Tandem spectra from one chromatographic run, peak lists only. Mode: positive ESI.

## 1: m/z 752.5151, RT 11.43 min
89.0596:19, 133.0856:29, 162.8918:29, 177.2069:31, 230.8187:33, 317.1319:42, 363.1979:41, 687.4731:53
695.1313:39, 729.6973:36, 735.4838:61, 752.5151:100

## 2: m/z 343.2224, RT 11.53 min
77.0186:2, 130.9789:2, 290.1312:3, 343.2224:100

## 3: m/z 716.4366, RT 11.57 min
89.0602:66, 105.0705:100, 133.0867:49, 140.1329:18, 147.0811:28, 177.1136:17, 188.1453:15, 219.7974:18
225.1290:40, 308.7482:16, 373.2184:40, 484.5801:19, 550.4717:20, 595.3513:38, 699.4135:45, 716.4416:38

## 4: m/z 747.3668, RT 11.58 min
83.0397:4, 140.0019:2, 181.1992:2, 385.1813:87, 426.2075:7, 545.6406:2, 747.3726:100

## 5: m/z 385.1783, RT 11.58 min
67.2951:12, 67.8383:14, 76.9424:12, 78.2089:12, 114.4015:13, 116.7815:12, 120.6867:12, 120.7670:12
178.2956:100, 178.3054:46, 200.9363:15

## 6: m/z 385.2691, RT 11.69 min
64.9434:6, 71.0861:5, 245.1742:6, 385.2688:100

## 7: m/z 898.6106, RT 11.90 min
95.0279:6, 100.0669:6, 113.1437:7, 124.0138:11, 133.0858:30, 162.0404:10, 181.1983:11, 188.9681:12
247.2063:12, 291.2313:21, 384.2012:14, 458.3511:14, 784.5851:13, 881.5816:32, 898.6088:100

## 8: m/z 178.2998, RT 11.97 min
55.8932:80, 65.0086:92, 103.8732:82, 107.9073:85, 132.1532:100, 134.8868:87

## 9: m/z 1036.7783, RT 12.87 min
165.0217:2, 407.1018:3, 448.1797:3, 449.7616:2, 505.2271:2, 516.5167:3, 534.5253:100, 592.4683:3
776.7504:12

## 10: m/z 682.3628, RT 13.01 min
152.0609:5, 332.0062:5, 337.0236:15, 355.2274:6, 393.0855:10, 436.8473:6, 525.1796:19, 535.5283:6
578.1093:5, 581.2425:57, 631.9409:5, 637.3048:100, 682.3634:29

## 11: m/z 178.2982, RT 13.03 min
78.1062:93, 84.0361:97, 112.9750:100, 134.0964:90

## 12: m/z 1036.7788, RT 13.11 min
158.9570:2, 199.7904:3, 304.1754:3, 338.9106:3, 516.5129:3, 519.6548:3, 534.5254:100, 607.7711:3
628.8472:3, 649.7590:3, 776.7512:15

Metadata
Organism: Bifidobacterium longum
MS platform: Orbitrap Fusion Lumos
Preparation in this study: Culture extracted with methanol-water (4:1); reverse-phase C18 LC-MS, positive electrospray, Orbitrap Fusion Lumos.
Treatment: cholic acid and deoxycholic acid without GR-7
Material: culture
Method: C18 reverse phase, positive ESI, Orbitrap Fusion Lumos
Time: 8 hours
Extract: methanol-water (4:1)
Project: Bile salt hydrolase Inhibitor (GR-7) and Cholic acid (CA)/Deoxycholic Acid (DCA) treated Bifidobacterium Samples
